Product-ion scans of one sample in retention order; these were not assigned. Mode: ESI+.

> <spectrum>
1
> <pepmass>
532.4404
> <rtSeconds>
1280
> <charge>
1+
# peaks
523.6075 / 27,
515.9835 / 29,
515.3547 / 1000,
514.5698 / 226,
513.7021 / 29,
497.2587 / 49,
496.1633 / 39,
475.1659 / 41,
474.0911 / 47,
473.1669 / 23,
472.3995 / 32,
469.0986 / 21,
448.0725 / 20,
447.1649 / 40,
346.2788 / 55,
345.2910 / 41,
291.1846 / 23,
274.2629 / 23
//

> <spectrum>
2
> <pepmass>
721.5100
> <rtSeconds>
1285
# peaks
704.5930 / 625,
703.7162 / 935,
703.0891 / 699,
691.2478 / 427,
685.2891 / 339,
677.4198 / 248,
675.2872 / 212,
663.2692 / 939,
661.3397 / 1000,
647.3585 / 233,
636.3335 / 393,
591.3201 / 302,
571.5794 / 195,
533.2909 / 195,
521.3279 / 193,
493.2142 / 197,
491.3725 / 337,
373.1635 / 301
//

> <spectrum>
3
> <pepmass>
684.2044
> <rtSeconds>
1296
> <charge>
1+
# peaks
475.0047 / 70,
429.0901 / 366,
418.9969 / 37,
400.9859 / 151,
359.0298 / 628,
355.0710 / 591,
341.0189 / 1000,
299.0626 / 109,
285.0107 / 156,
281.0521 / 174,
267.0000 / 89,
239.0959 / 114,
225.0437 / 243,
223.0643 / 56,
221.0851 / 439,
207.0330 / 89,
149.0454 / 245,
147.0662 / 87
//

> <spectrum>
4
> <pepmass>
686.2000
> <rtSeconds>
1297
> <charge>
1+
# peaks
431.0882 / 476,
429.0899 / 197,
361.0270 / 661,
360.0302 / 356,
359.0298 / 568,
357.0685 / 616,
356.0712 / 333,
355.0711 / 556,
343.0165 / 1000,
342.0193 / 534,
341.0185 / 971,
285.0104 / 213,
281.0520 / 216,
239.0954 / 198,
225.0438 / 356,
223.0800 / 224,
221.0849 / 647,
149.0453 / 500
//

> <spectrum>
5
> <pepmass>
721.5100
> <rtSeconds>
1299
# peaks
704.5195 / 247,
703.5447 / 1000,
702.5756 / 150,
689.4396 / 192,
685.3173 / 157,
683.4886 / 135,
663.3244 / 420,
661.3933 / 781,
658.5052 / 155,
647.4038 / 198,
636.2896 / 654,
593.5616 / 134,
573.3113 / 246,
571.5484 / 133,
549.2572 / 140,
533.4258 / 158,
515.2144 / 145,
387.2610 / 251
//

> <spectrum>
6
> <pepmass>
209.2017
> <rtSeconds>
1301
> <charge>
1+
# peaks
192.1751 / 130,
191.0625 / 1000,
182.2023 / 631,
167.8181 / 24,
166.8993 / 551,
153.1961 / 140,
151.1446 / 47,
148.9796 / 829,
145.0820 / 13,
140.1826 / 16,
139.1584 / 473,
135.1445 / 49,
123.1481 / 23,
121.0975 / 35,
119.0968 / 16,
95.1336 / 13
//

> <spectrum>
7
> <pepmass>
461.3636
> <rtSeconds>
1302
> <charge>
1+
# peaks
461.3685 / 148,
452.7255 / 69,
444.3030 / 33,
443.3288 / 65,
403.2736 / 46,
401.1910 / 30,
321.2110 / 263,
307.1513 / 347,
303.1016 / 812,
289.1162 / 1000,
167.0829 / 27,
155.1220 / 570,
148.9917 / 79,
141.1137 / 720,
113.1404 / 56,
99.0685 / 406,
85.1106 / 398,
83.0995 / 87
//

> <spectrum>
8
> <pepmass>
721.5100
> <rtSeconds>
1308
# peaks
645.2271 / 823,
610.5917 / 871,
607.3920 / 1000,
423.5176 / 870,
406.4828 / 862,
396.3459 / 880,
385.1806 / 970,
384.3593 / 906,
381.1534 / 798,
359.8303 / 883,
325.6956 / 909,
235.8055 / 863,
177.8240 / 885
//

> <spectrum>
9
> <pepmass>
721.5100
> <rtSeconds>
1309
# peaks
704.6118 / 395,
703.4308 / 1000,
702.2817 / 146,
689.3499 / 163,
686.5121 / 138,
685.5927 / 251,
677.2984 / 200,
664.1031 / 203,
663.1098 / 636,
661.3914 / 578,
637.1416 / 244,
636.3923 / 242,
605.1700 / 135,
591.4745 / 237,
589.3657 / 136,
563.3893 / 135,
489.3127 / 169,
465.0662 / 222
//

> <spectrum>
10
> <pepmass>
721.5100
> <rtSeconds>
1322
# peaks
704.4507 / 273,
703.6638 / 1000,
702.8320 / 226,
693.6349 / 155,
685.3364 / 339,
677.1276 / 154,
663.0986 / 627,
661.5494 / 545,
647.5001 / 194,
637.1100 / 243,
636.2015 / 513,
633.4567 / 207,
609.7565 / 168,
605.1093 / 180,
591.4275 / 234,
551.4742 / 161,
483.5050 / 167,
481.2988 / 180
//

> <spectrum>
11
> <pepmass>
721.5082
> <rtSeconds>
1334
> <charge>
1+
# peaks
704.7688 / 714,
703.8049 / 1000,
703.0079 / 740,
685.3085 / 591,
663.3788 / 743,
661.3959 / 938,
660.6615 / 314,
647.5662 / 188,
639.0980 / 227,
636.5975 / 654,
635.7733 / 206,
633.3214 / 276,
620.4358 / 193,
602.8436 / 183,
563.4614 / 210,
477.2829 / 244,
465.5096 / 214,
373.1954 / 176
//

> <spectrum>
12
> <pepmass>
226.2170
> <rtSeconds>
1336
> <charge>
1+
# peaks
226.2207 / 817,
209.0787 / 111,
208.1336 / 465,
184.9718 / 50,
184.0777 / 55,
182.2269 / 27,
180.1491 / 51,
168.1116 / 341,
167.1785 / 605,
166.1699 / 615,
164.1762 / 43,
141.1494 / 730,
127.1548 / 104,
124.1075 / 59,
123.1454 / 191,
100.9351 / 32,
100.1042 / 1000,
57.9399 / 43
//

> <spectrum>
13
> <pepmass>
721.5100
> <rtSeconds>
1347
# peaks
713.1135 / 177,
704.5932 / 294,
703.6104 / 1000,
686.4791 / 123,
685.4473 / 214,
678.3981 / 97,
677.4316 / 118,
663.2311 / 265,
662.4436 / 132,
661.4489 / 416,
659.9219 / 92,
647.5161 / 157,
637.1318 / 118,
636.2520 / 351,
591.4426 / 137,
572.2465 / 92,
567.5211 / 95,
547.2709 / 115
//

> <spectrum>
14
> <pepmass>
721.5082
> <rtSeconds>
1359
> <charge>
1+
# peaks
704.4673 / 312,
703.5940 / 836,
702.9793 / 285,
686.4257 / 139,
685.5123 / 265,
663.4678 / 653,
662.3088 / 146,
661.2141 / 858,
636.6616 / 1000,
635.5557 / 285,
627.4242 / 189,
607.4258 / 173,
591.5142 / 275,
571.1667 / 202,
533.4744 / 144,
519.3077 / 186,
475.5480 / 134,
435.8110 / 133
//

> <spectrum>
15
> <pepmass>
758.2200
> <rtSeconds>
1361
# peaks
503.1089 / 170,
475.0047 / 76,
429.0901 / 379,
415.0380 / 642,
359.0298 / 367,
355.0709 / 517,
344.9774 / 75,
341.0188 / 609,
326.9663 / 60,
299.0626 / 561,
295.1038 / 67,
281.0521 / 1000,
239.0958 / 119,
225.0436 / 189,
221.0850 / 427,
207.0331 / 70,
149.0453 / 398,
147.0661 / 132
//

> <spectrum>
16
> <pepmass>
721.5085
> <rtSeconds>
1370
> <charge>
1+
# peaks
704.5341 / 720,
703.6356 / 1000,
693.6423 / 266,
686.5586 / 305,
685.4495 / 410,
663.5617 / 813,
662.5302 / 350,
661.2868 / 880,
647.4092 / 198,
644.8265 / 206,
637.2178 / 228,
636.4539 / 709,
603.8376 / 185,
591.4105 / 272,
571.2622 / 194,
537.5530 / 189,
465.4291 / 214,
387.1788 / 362
//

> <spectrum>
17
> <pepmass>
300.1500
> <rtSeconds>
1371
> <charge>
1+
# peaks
283.2323 / 1000,
282.2357 / 499,
264.3078 / 50,
244.9215 / 65,
242.1843 / 73,
240.9869 / 174,
240.2400 / 336,
237.2086 / 45,
236.2049 / 38,
232.2612 / 72,
229.0112 / 38,
215.0213 / 46,
213.2704 / 47,
197.1237 / 79,
169.1259 / 94,
168.1240 / 69,
137.1180 / 37,
106.1047 / 46
//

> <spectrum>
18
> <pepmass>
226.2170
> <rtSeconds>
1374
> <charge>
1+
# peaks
209.1581 / 132,
208.1376 / 360,
193.1306 / 32,
191.2151 / 24,
190.1557 / 24,
184.1484 / 77,
167.1594 / 515,
166.1949 / 645,
152.1451 / 21,
150.1757 / 127,
141.1140 / 570,
127.0592 / 38,
126.1582 / 36,
123.0879 / 210,
121.1249 / 23,
100.0933 / 1000,
69.0424 / 34,
58.0267 / 47
//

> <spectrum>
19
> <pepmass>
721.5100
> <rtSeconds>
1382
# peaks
712.5688 / 252,
704.5929 / 319,
703.5536 / 1000,
702.7217 / 344,
685.2710 / 578,
677.2610 / 147,
664.3298 / 132,
663.3632 / 803,
662.3069 / 145,
661.5186 / 474,
660.9147 / 148,
659.3318 / 134,
637.1142 / 209,
636.3016 / 344,
591.2848 / 255,
531.3013 / 201,
489.3884 / 161,
401.0671 / 171
//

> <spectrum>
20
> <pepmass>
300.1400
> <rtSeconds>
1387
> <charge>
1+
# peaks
300.1371 / 1000,
283.1685 / 128,
282.1639 / 64,
272.1850 / 34,
265.3246 / 6,
264.2966 / 13,
243.1303 / 22,
242.0112 / 9,
240.9721 / 29,
239.9853 / 25,
234.2232 / 7,
232.2661 / 11,
215.1418 / 6,
212.0850 / 7,
186.0967 / 6,
174.0866 / 8,
171.0009 / 10,
136.0209 / 5
//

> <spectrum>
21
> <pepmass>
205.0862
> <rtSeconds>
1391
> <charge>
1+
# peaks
205.0866 / 1000,
159.1171 / 123
//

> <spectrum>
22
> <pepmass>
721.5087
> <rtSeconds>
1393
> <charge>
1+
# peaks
704.3227 / 381,
703.3063 / 1000,
685.3481 / 319,
677.2982 / 253,
664.2959 / 117,
663.2782 / 838,
662.4250 / 256,
661.3672 / 474,
636.0803 / 575,
633.4109 / 132,
627.3415 / 128,
623.3105 / 145,
591.4153 / 186,
565.2477 / 99,
505.1921 / 108,
469.2852 / 119,
387.0172 / 150,
323.1757 / 108
//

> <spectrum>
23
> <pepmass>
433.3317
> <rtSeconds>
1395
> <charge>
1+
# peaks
433.3259 / 406,
416.2259 / 240,
415.2815 / 147,
397.1526 / 46,
375.2447 / 59,
373.2262 / 76,
322.8211 / 82,
320.9539 / 90,
307.1713 / 244,
293.1859 / 243,
289.1423 / 958,
288.2274 / 51,
275.0560 / 1000,
148.9932 / 202,
141.1424 / 741,
127.1042 / 698,
99.0630 / 184,
85.0603 / 499
//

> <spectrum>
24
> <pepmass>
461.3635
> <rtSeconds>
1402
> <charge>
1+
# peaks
452.8086 / 51,
444.2211 / 24,
443.2631 / 113,
403.2492 / 44,
401.2495 / 37,
321.1569 / 272,
307.1077 / 329,
303.0625 / 903,
289.0789 / 1000,
287.9280 / 33,
255.0759 / 22,
167.0181 / 40,
155.1215 / 582,
148.9980 / 103,
141.1043 / 778,
113.1260 / 53,
99.0670 / 431,
83.0416 / 65
//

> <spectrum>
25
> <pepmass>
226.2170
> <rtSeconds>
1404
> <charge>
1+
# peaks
209.1250 / 152,
208.0925 / 422,
198.0611 / 31,
185.1239 / 77,
169.1729 / 143,
168.2071 / 393,
167.1030 / 668,
166.0691 / 699,
161.1785 / 28,
155.1728 / 48,
150.0613 / 120,
141.0974 / 600,
140.1861 / 37,
127.0862 / 68,
123.0980 / 164,
100.0768 / 990,
98.1301 / 28,
86.0682 / 1000
//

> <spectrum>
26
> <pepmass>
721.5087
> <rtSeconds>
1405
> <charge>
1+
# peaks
721.5101 / 1000,
704.6237 / 85,
703.5428 / 89,
702.6209 / 19,
691.1788 / 17,
686.4963 / 19,
685.4316 / 53,
677.5041 / 19,
663.6423 / 19,
662.8998 / 29,
661.4214 / 68,
647.3536 / 25,
636.4640 / 41,
595.4009 / 22,
591.1877 / 23,
589.3152 / 17,
547.3961 / 21,
311.2949 / 16
//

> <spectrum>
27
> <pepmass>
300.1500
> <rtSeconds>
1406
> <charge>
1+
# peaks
300.1466 / 1000,
283.2435 / 118,
282.1168 / 59,
270.0742 / 8,
264.0331 / 15,
254.2284 / 16,
245.2080 / 24,
241.2974 / 8,
237.0450 / 7,
225.2717 / 6,
215.1588 / 11,
212.2549 / 6,
200.2338 / 7,
179.2198 / 5,
136.1230 / 7,
90.0839 / 9
//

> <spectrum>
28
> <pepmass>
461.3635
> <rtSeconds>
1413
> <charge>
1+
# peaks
452.8854 / 94,
444.2486 / 33,
443.2367 / 91,
403.1799 / 61,
401.2906 / 58,
387.2128 / 22,
321.1735 / 290,
307.1723 / 337,
303.0832 / 797,
289.0725 / 1000,
167.1401 / 17,
155.0813 / 614,
149.0123 / 84,
141.1195 / 771,
113.0883 / 93,
99.0625 / 385,
85.1149 / 363,
83.0724 / 59
//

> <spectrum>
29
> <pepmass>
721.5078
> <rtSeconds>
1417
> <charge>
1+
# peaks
721.5110 / 1000,
704.5209 / 85,
703.6627 / 105,
703.0184 / 86,
686.5354 / 21,
685.5125 / 43,
675.8327 / 20,
663.3792 / 59,
662.4443 / 35,
661.4191 / 63,
658.1489 / 37,
647.5805 / 19,
637.1436 / 42,
636.2755 / 76,
603.3480 / 18,
591.2148 / 31,
511.4379 / 18,
461.2494 / 22
//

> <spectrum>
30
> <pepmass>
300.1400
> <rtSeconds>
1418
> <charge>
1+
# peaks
283.1519 / 1000,
282.1867 / 713,
264.2680 / 62,
258.0844 / 64,
254.2962 / 110,
245.2363 / 70,
242.1351 / 58,
241.1885 / 182,
240.1676 / 87,
229.1871 / 57,
212.1003 / 94,
155.1198 / 52
//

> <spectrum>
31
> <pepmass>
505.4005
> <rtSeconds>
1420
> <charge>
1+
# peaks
505.4069 / 706,
496.9973 / 1000,
488.2592 / 159,
487.3560 / 213,
470.3157 / 41,
463.4976 / 42,
461.1318 / 51,
460.3109 / 33,
447.2456 / 137,
446.4989 / 59,
445.4664 / 91,
444.7779 / 78,
431.2739 / 45,
429.3899 / 31,
428.2600 / 36,
421.0243 / 50,
318.1784 / 34,
253.0700 / 42
//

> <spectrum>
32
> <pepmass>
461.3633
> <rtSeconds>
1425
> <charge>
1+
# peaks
452.8758 / 36,
444.2680 / 40,
443.2637 / 82,
442.5201 / 28,
403.1721 / 27,
401.1928 / 43,
321.1804 / 268,
307.1380 / 296,
303.0828 / 866,
289.1449 / 1000,
287.8146 / 36,
167.0582 / 31,
155.1152 / 585,
149.0062 / 90,
141.0865 / 779,
113.1481 / 79,
99.0716 / 348,
85.0892 / 329
//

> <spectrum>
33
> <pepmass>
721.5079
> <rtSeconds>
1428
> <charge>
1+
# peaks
656.2171 / 586,
624.6430 / 534,
503.2113 / 540,
387.1367 / 793,
373.1331 / 718,
367.4209 / 675,
357.1493 / 1000,
319.9500 / 517,
268.2664 / 573,
254.1152 / 657,
109.0215 / 582
//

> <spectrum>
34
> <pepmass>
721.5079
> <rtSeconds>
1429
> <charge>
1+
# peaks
713.9125 / 171,
704.4263 / 630,
703.5737 / 963,
702.6519 / 441,
686.5795 / 188,
685.4719 / 588,
677.2446 / 342,
664.1948 / 192,
663.2584 / 447,
662.4727 / 173,
661.4453 / 1000,
637.2285 / 269,
636.2980 / 711,
633.5472 / 264,
605.2435 / 246,
591.4489 / 542,
540.5361 / 216,
477.1399 / 165
//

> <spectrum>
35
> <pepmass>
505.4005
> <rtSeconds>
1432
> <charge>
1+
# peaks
497.4972 / 381,
496.8951 / 1000,
496.2622 / 127,
488.4786 / 204,
487.5909 / 417,
486.8845 / 57,
470.2372 / 132,
469.3700 / 95,
462.1348 / 55,
461.1512 / 90,
448.0695 / 113,
447.1750 / 219,
446.2845 / 97,
445.2180 / 263,
430.3559 / 51,
421.1404 / 175,
417.2539 / 88,
253.1474 / 53
//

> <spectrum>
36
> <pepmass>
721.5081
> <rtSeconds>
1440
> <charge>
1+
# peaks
703.5466 / 650,
685.4597 / 644,
554.4447 / 603,
540.2052 / 540,
425.2354 / 538,
373.1274 / 1000,
372.1733 / 675,
371.1562 / 695,
357.1496 / 697,
341.6658 / 565,
322.8387 / 628,
312.2341 / 607,
256.2614 / 587,
226.8230 / 505,
213.2454 / 660,
96.1219 / 503
//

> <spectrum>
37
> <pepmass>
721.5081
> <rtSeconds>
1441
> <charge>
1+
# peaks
704.5911 / 544,
703.7077 / 1000,
702.9195 / 592,
686.2648 / 138,
685.4886 / 325,
677.0248 / 160,
663.2725 / 420,
662.4598 / 180,
661.2508 / 707,
637.0439 / 219,
636.2531 / 531,
627.4326 / 125,
621.3107 / 109,
595.3870 / 224,
593.4285 / 134,
591.3378 / 171,
465.3162 / 131,
337.2926 / 123
//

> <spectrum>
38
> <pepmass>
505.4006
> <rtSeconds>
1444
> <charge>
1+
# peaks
498.4724 / 32,
496.9626 / 1000,
488.2998 / 95,
487.3032 / 230,
469.3003 / 52,
448.3006 / 42,
447.1471 / 178,
445.5397 / 104,
444.8008 / 80,
428.8447 / 37,
421.1574 / 51,
420.0044 / 57,
409.3408 / 67,
387.0857 / 33,
377.2049 / 35,
362.2183 / 40,
283.1016 / 42,
252.9817 / 38
//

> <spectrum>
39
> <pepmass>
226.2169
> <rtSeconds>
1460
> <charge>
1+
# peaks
209.2179 / 111,
208.2246 / 363,
184.9977 / 29,
184.0791 / 63,
182.2050 / 30,
180.0898 / 79,
168.1688 / 360,
167.1260 / 637,
166.0856 / 711,
155.1443 / 70,
141.1778 / 619,
140.1670 / 30,
137.1428 / 24,
126.1166 / 37,
123.1219 / 128,
100.0876 / 879,
86.1145 / 1000,
72.0719 / 107
//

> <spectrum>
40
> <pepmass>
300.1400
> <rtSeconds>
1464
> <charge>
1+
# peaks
283.2345 / 1000,
258.0854 / 184,
254.9890 / 179,
245.0467 / 111,
242.1975 / 69,
241.1300 / 75,
237.2017 / 74,
219.9714 / 68,
170.9348 / 98,
156.0736 / 56,
114.1345 / 54,
97.1240 / 72
//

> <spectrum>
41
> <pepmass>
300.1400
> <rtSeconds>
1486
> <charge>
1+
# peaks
283.2159 / 1000,
282.2045 / 172,
268.9199 / 94,
264.9813 / 138,
245.2521 / 89,
241.0810 / 133,
240.0896 / 192,
238.1704 / 74,
237.1817 / 108,
225.2399 / 50,
215.0187 / 49,
203.2055 / 97,
200.0178 / 131,
199.1974 / 132,
168.1489 / 118,
144.9875 / 43,
123.9959 / 70,
84.0978 / 61
//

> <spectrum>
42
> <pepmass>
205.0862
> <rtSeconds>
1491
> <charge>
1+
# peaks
205.0863 / 1000,
105.8764 / 97
//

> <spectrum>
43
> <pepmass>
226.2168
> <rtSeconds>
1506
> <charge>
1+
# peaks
209.1436 / 234,
208.2078 / 623,
184.9757 / 83,
184.0806 / 128,
181.1578 / 19,
180.2126 / 43,
168.1969 / 590,
167.1519 / 734,
166.1222 / 1000,
152.1914 / 26,
142.1620 / 19,
141.1288 / 785,
136.0886 / 19,
127.1364 / 96,
126.1255 / 92,
123.1503 / 361,
72.0706 / 231,
58.0813 / 28
//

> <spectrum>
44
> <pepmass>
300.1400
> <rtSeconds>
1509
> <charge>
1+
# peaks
283.2617 / 883,
282.2572 / 1000,
272.2030 / 78,
264.1679 / 48,
258.1241 / 140,
245.2200 / 118,
242.2654 / 53,
241.1096 / 58,
240.1973 / 231,
235.2578 / 54,
215.0121 / 52,
205.0903 / 88,
200.9248 / 80,
194.1888 / 48,
183.0789 / 82,
171.0205 / 68,
168.0348 / 50,
155.0984 / 50
//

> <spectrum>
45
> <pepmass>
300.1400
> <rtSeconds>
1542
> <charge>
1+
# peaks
283.1972 / 1000,
282.2131 / 496,
272.1622 / 296,
265.0740 / 215,
254.2648 / 119,
253.0692 / 106,
252.1805 / 91,
245.1662 / 66,
242.9087 / 127,
242.1129 / 212,
240.2031 / 298,
226.1647 / 70,
212.1910 / 81,
204.0210 / 102,
182.1418 / 73,
168.2155 / 104,
160.0833 / 67,
129.0296 / 101
//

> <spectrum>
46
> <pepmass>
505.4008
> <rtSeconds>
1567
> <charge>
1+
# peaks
497.0287 / 1000,
488.3146 / 310,
487.3406 / 234,
477.5490 / 44,
470.2530 / 66,
469.0594 / 62,
463.2032 / 35,
447.1411 / 80,
446.3338 / 76,
445.0952 / 145,
431.2752 / 56,
421.0892 / 62,
417.3636 / 57,
387.1633 / 38,
320.1797 / 105,
268.9578 / 48,
260.9219 / 44,
253.0555 / 141
//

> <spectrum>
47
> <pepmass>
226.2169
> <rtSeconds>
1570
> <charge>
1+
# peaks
209.1582 / 113,
208.1621 / 434,
207.0858 / 16,
198.2299 / 11,
185.0459 / 31,
184.2225 / 64,
168.1924 / 475,
167.1670 / 871,
166.1065 / 1000,
165.0862 / 38,
156.1220 / 33,
155.1736 / 78,
151.1824 / 14,
143.1510 / 33,
141.1846 / 684,
127.1179 / 69,
99.1088 / 11,
58.0343 / 37
//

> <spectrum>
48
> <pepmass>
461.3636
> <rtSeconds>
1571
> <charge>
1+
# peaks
453.0200 / 68,
444.3664 / 23,
443.4099 / 91,
425.4445 / 25,
403.1701 / 45,
401.2507 / 67,
321.1282 / 314,
307.1880 / 362,
303.0868 / 904,
289.0903 / 1000,
287.7921 / 22,
167.0383 / 21,
155.1155 / 611,
149.0715 / 88,
141.1107 / 779,
99.0859 / 434,
85.0961 / 371,
83.1059 / 93
//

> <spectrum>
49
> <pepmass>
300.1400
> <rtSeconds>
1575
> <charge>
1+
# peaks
283.1128 / 1000,
282.0634 / 88,
280.8486 / 70,
258.2011 / 106,
254.1231 / 143,
246.1993 / 72,
245.1757 / 126,
243.2761 / 111,
240.1683 / 238,
227.0683 / 91,
220.1310 / 67,
212.2029 / 134,
206.2480 / 64,
198.7913 / 96,
179.0964 / 70,
160.1681 / 71,
123.1660 / 117,
115.1000 / 92
//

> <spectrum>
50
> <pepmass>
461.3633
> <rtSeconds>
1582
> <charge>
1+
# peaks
452.8813 / 81,
444.2435 / 56,
443.2480 / 104,
403.1959 / 69,
401.1089 / 69,
376.1029 / 24,
321.1397 / 373,
307.1235 / 399,
303.0983 / 967,
289.1474 / 1000,
155.0963 / 775,
149.0099 / 99,
141.0831 / 904,
113.0650 / 77,
99.0980 / 481,
97.1325 / 29,
85.0857 / 447,
83.0521 / 84
//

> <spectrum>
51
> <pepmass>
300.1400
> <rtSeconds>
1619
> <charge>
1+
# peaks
283.2660 / 1000,
282.2561 / 751,
272.1033 / 58,
259.9826 / 47,
259.3051 / 59,
255.3040 / 54,
244.9996 / 109,
241.0564 / 210,
240.2181 / 158,
229.1573 / 70,
227.2414 / 175,
212.2408 / 122,
200.1445 / 71,
198.2491 / 40,
195.1055 / 146,
168.0474 / 102
//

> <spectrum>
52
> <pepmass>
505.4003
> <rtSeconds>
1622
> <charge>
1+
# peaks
505.4001 / 648,
497.0665 / 1000,
496.0045 / 104,
488.3395 / 132,
487.3705 / 340,
470.3325 / 42,
464.2716 / 46,
463.4922 / 44,
462.7368 / 50,
447.9922 / 86,
447.1646 / 103,
445.9456 / 43,
445.0500 / 121,
372.4282 / 55,
301.1064 / 44,
269.1562 / 45,
262.7935 / 41,
253.1359 / 308
//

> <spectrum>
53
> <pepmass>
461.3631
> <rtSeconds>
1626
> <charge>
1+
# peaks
444.3828 / 36,
443.3042 / 87,
403.1200 / 37,
401.1420 / 67,
387.2016 / 16,
321.1562 / 288,
317.1854 / 13,
307.1682 / 356,
303.0566 / 915,
289.1201 / 1000,
287.2526 / 18,
167.0744 / 25,
155.1027 / 603,
149.0380 / 82,
141.0757 / 722,
113.1479 / 69,
85.0998 / 385,
83.0545 / 72
//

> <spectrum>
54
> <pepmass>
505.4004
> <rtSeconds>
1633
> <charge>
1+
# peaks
497.4666 / 537,
496.7794 / 1000,
488.2929 / 155,
487.2998 / 342,
464.1694 / 93,
461.5014 / 80,
447.2952 / 155,
445.2171 / 109,
443.3168 / 67,
420.9797 / 127,
419.9438 / 58,
387.2160 / 69,
384.4333 / 56,
354.2219 / 66,
322.8142 / 52,
269.0449 / 73,
254.0373 / 78,
253.0337 / 329
//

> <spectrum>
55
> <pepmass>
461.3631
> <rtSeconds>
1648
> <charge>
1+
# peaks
452.9007 / 51,
444.1972 / 20,
443.2585 / 89,
403.1145 / 46,
401.1297 / 66,
321.1928 / 322,
307.1211 / 350,
303.0415 / 839,
301.1608 / 22,
289.0628 / 1000,
155.0916 / 623,
149.0065 / 82,
141.0795 / 771,
113.1294 / 71,
99.0926 / 416,
97.1357 / 16,
85.0903 / 354,
83.0657 / 73
//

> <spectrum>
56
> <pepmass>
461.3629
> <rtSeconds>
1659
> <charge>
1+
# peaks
452.6631 / 27,
444.3550 / 27,
443.2698 / 69,
403.0719 / 52,
401.0562 / 48,
321.1595 / 305,
307.1035 / 361,
303.0792 / 912,
301.1686 / 28,
289.0818 / 1000,
167.0581 / 35,
155.0876 / 604,
148.9818 / 97,
141.1041 / 803,
113.0747 / 66,
99.0767 / 460,
85.0662 / 387,
83.0875 / 75
//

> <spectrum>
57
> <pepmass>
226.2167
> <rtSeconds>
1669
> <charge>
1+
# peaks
209.1647 / 98,
208.1974 / 271,
185.1624 / 29,
184.2231 / 56,
169.1895 / 124,
168.2072 / 391,
167.1332 / 527,
166.0961 / 771,
155.9671 / 49,
155.0578 / 31,
152.0927 / 35,
150.1660 / 120,
142.1086 / 32,
141.1184 / 506,
126.1603 / 36,
123.0712 / 216,
100.1366 / 1000,
86.0863 / 849
//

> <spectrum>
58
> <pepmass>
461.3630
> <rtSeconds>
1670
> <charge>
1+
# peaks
452.8369 / 75,
444.2093 / 24,
443.2930 / 94,
403.2520 / 47,
401.2706 / 48,
321.1655 / 306,
307.1696 / 330,
303.1397 / 781,
302.3562 / 85,
289.0656 / 1000,
167.1475 / 20,
155.1197 / 607,
148.9853 / 99,
141.0739 / 741,
113.1327 / 70,
99.0999 / 482,
85.1088 / 411,
83.0757 / 69
//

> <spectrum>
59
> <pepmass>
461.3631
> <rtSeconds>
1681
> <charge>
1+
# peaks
452.8814 / 36,
444.2725 / 18,
443.2439 / 85,
403.2024 / 51,
401.1098 / 56,
376.2794 / 17,
321.1540 / 296,
307.1402 / 365,
303.1671 / 844,
301.7714 / 20,
289.0610 / 1000,
167.0570 / 44,
155.1175 / 577,
148.9502 / 83,
141.0751 / 654,
99.0760 / 404,
97.0895 / 23,
85.0861 / 385
//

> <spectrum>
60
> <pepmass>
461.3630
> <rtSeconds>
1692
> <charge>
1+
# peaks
452.9755 / 51,
444.2572 / 32,
443.3414 / 88,
403.2395 / 72,
401.2788 / 56,
321.1328 / 252,
307.1585 / 399,
303.0981 / 881,
289.1220 / 1000,
287.8464 / 36,
167.1542 / 36,
155.0929 / 650,
148.9682 / 131,
141.1163 / 778,
99.0753 / 462,
97.0516 / 26,
85.0821 / 388,
83.0937 / 78
//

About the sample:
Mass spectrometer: LTQ Velos ETD
This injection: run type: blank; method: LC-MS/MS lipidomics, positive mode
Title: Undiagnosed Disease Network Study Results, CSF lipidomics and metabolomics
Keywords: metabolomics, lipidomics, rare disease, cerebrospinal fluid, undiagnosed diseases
